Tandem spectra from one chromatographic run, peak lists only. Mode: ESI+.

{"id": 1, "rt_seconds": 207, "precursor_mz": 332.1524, "peaks": [[69.9719, 14.5], [70.9279, 9.1], [81.0488, 12.4], [105.0352, 81.7], [106.0407, 8.0], [149.0615, 100.0], [150.0651, 18.1], [162.0865, 12.6], [175.0266, 11.7], [189.0916, 8.3], [215.0520, 7.3], [233.0009, 8.6], [257.0395, 8.6], [295.0023, 7.2]]}

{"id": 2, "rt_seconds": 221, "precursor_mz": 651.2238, "peaks": [[209.0888, 13.4], [291.1839, 15.7], [314.1880, 13.0], [337.1048, 100.0], [337.9790, 14.1], [338.1080, 25.9], [339.1055, 22.0], [354.9870, 14.6], [358.2152, 15.0], [384.9021, 13.4], [440.8849, 14.3], [457.9381, 13.4], [486.8161, 13.0], [510.2487, 13.0]]}

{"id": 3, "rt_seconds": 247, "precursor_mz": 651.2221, "peaks": [[146.0613, 15.2], [298.9587, 12.3], [317.0238, 13.2], [337.1016, 100.0], [337.1792, 13.8], [338.1103, 16.9], [343.0703, 11.2], [394.8359, 11.2], [406.8028, 10.8], [412.9597, 11.6], [423.0506, 11.6], [436.9204, 12.7], [440.9183, 10.5], [459.0150, 12.5]]}

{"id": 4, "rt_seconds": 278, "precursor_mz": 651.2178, "peaks": [[165.0685, 12.0], [176.0694, 14.0], [223.0923, 14.4], [253.1533, 12.0], [254.9212, 12.4], [288.9190, 11.8], [322.2656, 11.8], [337.1067, 100.0], [340.9381, 13.3], [398.9106, 13.8], [446.1006, 12.2], [477.1714, 12.4], [493.1343, 14.2], [508.9114, 13.5]]}

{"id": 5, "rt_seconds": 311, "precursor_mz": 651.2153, "peaks": [[58.0718, 10.9], [152.0015, 9.9], [170.9480, 10.1], [190.0166, 13.2], [225.0891, 9.9], [227.0946, 12.4], [249.9596, 11.6], [263.1559, 12.4], [323.1406, 12.8], [337.1056, 100.0], [389.1804, 11.4], [396.2710, 12.0], [400.1424, 10.7], [553.9699, 10.1]]}

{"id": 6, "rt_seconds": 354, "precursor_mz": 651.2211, "peaks": [[179.0757, 10.8], [337.1051, 100.0], [338.1172, 20.9], [392.2448, 10.6], [410.8656, 13.0], [429.9263, 12.8], [447.0583, 14.6], [465.8712, 10.1], [478.8749, 10.8], [482.7717, 11.7], [494.1014, 13.7], [548.1600, 10.1], [568.1606, 12.1], [597.3724, 10.1]]}

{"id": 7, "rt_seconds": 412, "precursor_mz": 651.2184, "peaks": [[171.0934, 10.4], [337.1049, 100.0], [337.1422, 13.4], [338.1080, 11.9], [339.2443, 10.4], [356.0474, 11.3], [364.0473, 10.6], [368.9716, 11.7], [450.7391, 10.4], [461.0056, 10.8], [508.4852, 16.0], [521.1633, 10.2], [568.1462, 10.8], [581.4280, 12.8]]}

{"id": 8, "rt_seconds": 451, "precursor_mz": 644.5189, "peaks": [[71.0971, 14.3], [250.2490, 12.9], [262.2565, 39.5], [263.2584, 20.9], [280.2597, 21.5], [290.2791, 14.6], [306.2931, 12.9], [335.3094, 15.4], [385.1910, 13.5], [500.4877, 32.5], [501.4832, 18.8], [518.4946, 100.0], [519.4952, 43.7], [607.1932, 12.7]]}

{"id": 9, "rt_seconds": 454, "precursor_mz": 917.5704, "peaks": [[215.0546, 38.2], [235.0959, 41.0], [336.0957, 34.7], [400.7507, 35.4], [401.1589, 41.7], [422.1758, 35.4], [464.2122, 35.4], [481.2641, 97.2], [482.2685, 100.0], [613.1041, 38.9], [617.1961, 45.8], [733.3641, 35.4], [773.5187, 36.8], [901.2690, 35.4]]}

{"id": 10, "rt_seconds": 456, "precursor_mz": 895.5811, "peaks": [[164.1301, 13.2], [165.1708, 13.9], [165.9279, 12.0], [260.9454, 11.8], [314.0543, 13.7], [387.2262, 17.6], [431.2591, 13.7], [436.8997, 15.7], [437.3112, 13.0], [459.2830, 100.0], [460.2862, 20.8], [563.1923, 12.0], [587.7150, 12.3], [718.4656, 14.1]]}

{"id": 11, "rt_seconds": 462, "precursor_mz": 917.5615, "peaks": [[134.0225, 37.1], [290.0217, 24.4], [323.1085, 32.5], [358.9983, 23.9], [386.8390, 30.5], [481.0964, 25.9], [481.2682, 100.0], [482.2681, 35.5], [555.1544, 28.9], [597.4313, 24.4], [709.7115, 25.9], [710.2306, 26.4], [743.1135, 26.4], [882.4282, 27.9]]}

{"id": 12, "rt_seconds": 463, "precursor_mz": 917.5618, "peaks": [[174.9844, 22.9], [191.9783, 19.2], [211.0479, 17.7], [297.1318, 22.1], [375.9848, 20.3], [481.2646, 100.0], [482.2599, 19.9], [509.2121, 20.3], [595.3923, 18.1], [712.0593, 23.6], [732.8911, 22.9], [751.2692, 17.3], [784.7996, 18.1], [853.2610, 17.3]]}

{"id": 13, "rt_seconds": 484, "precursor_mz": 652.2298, "peaks": [[156.9733, 14.5], [161.0178, 11.1], [181.1595, 14.3], [191.1446, 12.5], [217.0798, 13.4], [224.1240, 11.9], [287.1077, 13.0], [337.0042, 14.7], [337.1048, 100.0], [338.1167, 20.6], [339.1133, 13.6], [350.9130, 11.1], [481.2654, 25.3], [548.1794, 11.5]]}

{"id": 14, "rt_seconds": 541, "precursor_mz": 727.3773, "peaks": [[89.0597, 9.4], [210.9066, 10.5], [212.0889, 10.0], [236.1031, 11.1], [263.8434, 9.2], [287.9807, 11.8], [326.0201, 11.0], [337.1053, 100.0], [337.9755, 8.7], [338.1101, 13.9], [382.8538, 9.2], [413.2629, 10.6], [414.2754, 9.7], [441.2817, 9.0]]}

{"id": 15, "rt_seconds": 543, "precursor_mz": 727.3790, "peaks": [[211.0481, 16.9], [256.8197, 12.0], [265.9399, 14.2], [323.1408, 11.8], [337.1058, 100.0], [337.1502, 26.4], [338.1046, 13.1], [339.1094, 13.5], [348.9496, 11.2], [424.9829, 10.4], [430.0712, 11.4], [451.8208, 11.0], [486.3823, 11.2], [567.7018, 10.8]]}

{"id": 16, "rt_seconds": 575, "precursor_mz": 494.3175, "peaks": [[137.0610, 32.6], [212.0656, 27.8], [253.0511, 34.5], [253.8845, 26.3], [309.1099, 40.0], [310.1143, 25.5], [327.1082, 33.3], [357.1531, 25.5], [365.1701, 100.0], [366.1649, 55.7], [383.1764, 59.2], [421.2281, 62.4], [422.2321, 42.4], [423.2386, 29.0]]}

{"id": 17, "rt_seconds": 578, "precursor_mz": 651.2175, "peaks": [[184.8919, 18.8], [216.1083, 15.3], [221.0543, 14.6], [232.9613, 12.8], [262.8690, 13.3], [277.1382, 12.8], [304.9376, 14.0], [307.1876, 14.0], [333.1614, 13.3], [337.1056, 100.0], [338.1110, 13.0], [344.8730, 15.6], [346.7804, 13.0], [358.2076, 13.0]]}

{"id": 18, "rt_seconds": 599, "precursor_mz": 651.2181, "peaks": [[140.9610, 10.7], [151.0108, 9.5], [204.0694, 8.6], [228.9169, 9.4], [260.0763, 9.2], [266.0601, 8.6], [287.9102, 10.4], [302.1537, 9.4], [329.9010, 10.2], [334.8332, 8.6], [337.1060, 100.0], [380.0511, 11.1], [449.2180, 9.1], [455.9418, 8.8]]}

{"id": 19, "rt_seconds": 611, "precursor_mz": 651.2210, "peaks": [[153.1677, 8.2], [163.0063, 9.7], [190.9273, 8.1], [227.1244, 8.2], [244.0923, 8.7], [252.8813, 10.7], [255.0607, 8.9], [256.8239, 9.9], [308.2894, 10.1], [337.1044, 100.0], [338.0991, 11.1], [365.1367, 12.0], [404.7360, 8.7], [481.2617, 8.2]]}

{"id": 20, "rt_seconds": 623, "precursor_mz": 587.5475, "peaks": [[104.0086, 10.8], [113.0563, 10.5], [135.0067, 9.3], [138.9087, 10.2], [149.0140, 9.2], [152.9807, 9.9], [190.0136, 9.3], [200.9482, 9.8], [211.0910, 10.5], [229.1600, 10.1], [231.0536, 9.8], [242.9259, 10.1], [302.9516, 10.8], [587.5471, 100.0]]}

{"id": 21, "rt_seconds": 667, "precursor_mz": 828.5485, "peaks": [[111.0514, 11.6], [125.0839, 13.0], [126.0938, 11.1], [158.9889, 11.3], [165.1137, 30.9], [166.0992, 100.0], [167.0957, 19.0], [168.1132, 11.6], [176.0645, 10.3], [230.1427, 10.6], [282.9400, 10.3], [311.0080, 10.9], [322.9197, 10.3], [599.4946, 16.6]]}

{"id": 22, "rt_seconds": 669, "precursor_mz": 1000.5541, "peaks": [[226.9540, 9.0], [281.1837, 8.1], [292.0362, 7.4], [332.1829, 7.5], [337.1028, 100.0], [338.1111, 15.8], [504.9154, 7.5], [640.7313, 7.4], [643.8547, 7.5], [685.4348, 10.8], [686.4291, 10.6], [690.7603, 7.5], [707.2993, 7.8], [750.6433, 7.7]]}

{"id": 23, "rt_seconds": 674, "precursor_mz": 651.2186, "peaks": [[126.0914, 12.3], [164.1709, 13.5], [167.0102, 13.3], [197.0654, 11.5], [200.8702, 11.5], [285.1038, 13.1], [288.9429, 12.3], [327.1570, 14.9], [337.1053, 100.0], [338.1068, 19.8], [352.1540, 15.3], [399.2048, 12.3], [403.1863, 12.5], [409.1313, 12.3]]}

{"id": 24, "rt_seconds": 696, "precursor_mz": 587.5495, "peaks": [[107.9697, 34.4], [142.9667, 28.0], [176.0693, 22.0], [177.1339, 24.4], [183.0638, 23.2], [184.9892, 26.0], [190.0192, 27.2], [191.1058, 21.2], [192.9900, 23.6], [198.2333, 23.2], [254.8290, 23.6], [280.9167, 23.6], [459.3164, 22.4], [587.5464, 100.0]]}

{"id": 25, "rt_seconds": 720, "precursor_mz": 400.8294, "peaks": [[133.0876, 13.6], [148.9343, 10.9], [160.0332, 12.4], [185.0922, 11.0], [202.9775, 11.4], [217.0444, 11.2], [251.1619, 13.2], [276.0080, 13.2], [316.9851, 11.6], [337.1211, 11.0], [384.6998, 15.1], [386.1749, 11.0], [399.2074, 15.5], [399.3087, 100.0]]}

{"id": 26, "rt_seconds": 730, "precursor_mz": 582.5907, "peaks": [[111.0828, 12.7], [134.9978, 14.3], [148.0333, 13.7], [195.9732, 13.3], [263.9599, 13.5], [281.3015, 22.5], [282.2802, 100.0], [295.0948, 13.7], [299.3063, 15.1], [337.0998, 14.3], [339.0437, 14.7], [401.2731, 13.7], [413.8737, 13.9], [493.3427, 13.7]]}

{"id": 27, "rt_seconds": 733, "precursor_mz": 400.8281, "peaks": [[102.9876, 25.8], [123.0874, 15.5], [124.0884, 16.4], [135.0038, 15.1], [147.0179, 28.1], [176.0697, 14.8], [187.0070, 16.0], [190.9798, 15.1], [206.9036, 14.2], [257.1863, 14.8], [283.1606, 15.5], [285.0905, 15.5], [399.2067, 22.1], [399.3074, 100.0]]}

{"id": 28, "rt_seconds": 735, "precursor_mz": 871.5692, "peaks": [[137.0586, 17.2], [172.9942, 14.4], [179.0784, 14.6], [217.0913, 17.7], [226.9538, 26.6], [299.9836, 15.8], [402.8210, 15.3], [533.2442, 20.7], [559.5122, 54.1], [560.5123, 15.1], [578.1113, 14.6], [593.2719, 31.3], [594.2731, 26.1], [871.5705, 100.0]]}

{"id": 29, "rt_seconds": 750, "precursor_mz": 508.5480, "peaks": [[82.9479, 13.7], [99.0996, 14.3], [136.0463, 14.8], [147.0146, 14.1], [172.9713, 13.4], [190.0281, 15.0], [217.0773, 13.4], [247.9906, 15.9], [256.2675, 19.6], [267.9443, 14.5], [275.0483, 14.3], [340.0735, 14.3], [465.3924, 14.3], [508.5459, 100.0]]}

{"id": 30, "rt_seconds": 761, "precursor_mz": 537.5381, "peaks": [[90.9779, 25.7], [135.0026, 19.5], [149.0437, 18.0], [189.0254, 13.8], [195.1118, 12.8], [216.9221, 19.7], [240.2296, 14.9], [253.2584, 14.9], [282.2805, 100.0], [299.3047, 20.3], [317.2193, 15.5], [346.8555, 13.4], [407.1363, 12.5], [484.1457, 13.0]]}

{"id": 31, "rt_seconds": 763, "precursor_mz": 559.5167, "peaks": [[82.9459, 11.7], [107.9664, 11.7], [147.0022, 13.4], [158.9912, 12.1], [162.1017, 16.0], [163.1486, 11.5], [176.0695, 13.4], [216.9226, 18.7], [226.9568, 26.7], [288.9612, 16.1], [308.0245, 13.9], [313.9169, 12.8], [348.9458, 11.9], [559.5167, 100.0]]}

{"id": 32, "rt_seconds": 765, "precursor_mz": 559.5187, "peaks": [[87.0454, 11.7], [158.9691, 20.6], [162.0237, 11.2], [213.1155, 21.7], [216.9289, 18.2], [218.0831, 11.4], [226.9536, 12.5], [247.0150, 10.7], [253.9328, 12.5], [299.1212, 12.1], [337.0927, 11.7], [409.2008, 11.6], [453.0185, 12.1], [559.5156, 100.0]]}

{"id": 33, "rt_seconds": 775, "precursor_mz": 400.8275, "peaks": [[80.9492, 15.2], [130.1254, 12.0], [132.9890, 10.4], [134.0225, 12.5], [147.0167, 14.2], [148.0356, 13.2], [169.1233, 11.2], [187.0444, 10.6], [229.1573, 10.4], [283.2578, 15.2], [301.2040, 11.1], [399.0023, 11.9], [399.2112, 16.2], [399.3086, 100.0]]}

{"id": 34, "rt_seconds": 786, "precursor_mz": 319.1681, "peaks": [[107.0637, 9.7], [184.9057, 7.9], [197.0850, 8.3], [212.1052, 13.3], [213.1142, 27.9], [214.1158, 10.5], [236.1046, 19.9], [237.1142, 15.7], [238.1107, 16.2], [256.2626, 8.0], [264.1320, 7.6], [277.1479, 8.6], [278.1386, 19.0], [319.1667, 100.0]]}

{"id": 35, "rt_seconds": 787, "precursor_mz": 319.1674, "peaks": [[121.0777, 7.3], [124.0573, 7.9], [149.0943, 6.1], [213.1143, 46.9], [236.1059, 17.6], [237.1120, 17.5], [238.1151, 12.0], [251.1240, 9.8], [252.1330, 6.1], [262.1070, 6.5], [263.1184, 6.8], [278.1414, 18.5], [295.1048, 6.6], [319.1667, 100.0]]}

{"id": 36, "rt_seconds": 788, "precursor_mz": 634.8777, "peaks": [[86.8821, 10.4], [90.9766, 14.7], [107.9706, 10.7], [133.0898, 13.2], [148.0017, 11.4], [158.9639, 34.4], [200.9463, 10.5], [224.0158, 13.0], [226.9531, 100.0], [227.9625, 12.1], [238.9614, 11.4], [252.8753, 12.3], [292.9642, 10.5], [336.9312, 10.9]]}

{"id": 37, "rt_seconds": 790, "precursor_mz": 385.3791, "peaks": [[95.0901, 8.8], [179.1133, 8.6], [181.0419, 7.8], [198.1973, 9.7], [200.1048, 10.7], [279.1011, 7.7], [292.1925, 9.9], [299.1687, 9.2], [324.3253, 100.0], [325.3267, 26.4], [326.3390, 8.2], [329.1864, 9.0], [338.3376, 8.5], [342.1803, 11.2]]}

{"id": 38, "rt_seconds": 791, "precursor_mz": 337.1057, "peaks": [[107.0605, 13.4], [124.0902, 28.6], [149.0837, 19.9], [213.1142, 23.1], [214.0965, 16.1], [251.0955, 14.3], [267.1469, 12.2], [278.1414, 21.2], [279.1201, 12.9], [296.1519, 100.0], [297.1536, 15.9], [298.1412, 12.2], [319.1639, 28.9], [320.1630, 22.6]]}

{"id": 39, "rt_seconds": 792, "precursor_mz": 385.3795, "peaks": [[89.0615, 10.0], [110.1022, 9.9], [117.0757, 11.9], [163.9646, 10.9], [173.0231, 10.0], [190.1125, 9.4], [197.1351, 14.7], [249.1463, 10.9], [282.2478, 9.9], [298.2030, 10.0], [324.0596, 10.0], [324.3288, 100.0], [325.3311, 11.4], [383.2737, 9.4]]}

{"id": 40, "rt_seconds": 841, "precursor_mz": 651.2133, "peaks": [[267.1535, 12.7], [315.0238, 12.7], [335.7245, 12.2], [337.1025, 100.0], [338.1117, 21.9], [370.1376, 10.6], [382.8848, 14.1], [413.1901, 13.6], [441.9124, 11.5], [480.8654, 11.3], [496.8497, 12.7], [501.7979, 11.3], [507.8630, 10.4], [591.8909, 14.7]]}

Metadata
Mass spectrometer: maXis
Run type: blank
Method: maXis QTOF
Title: Coral Interface Metabolomics
Accession: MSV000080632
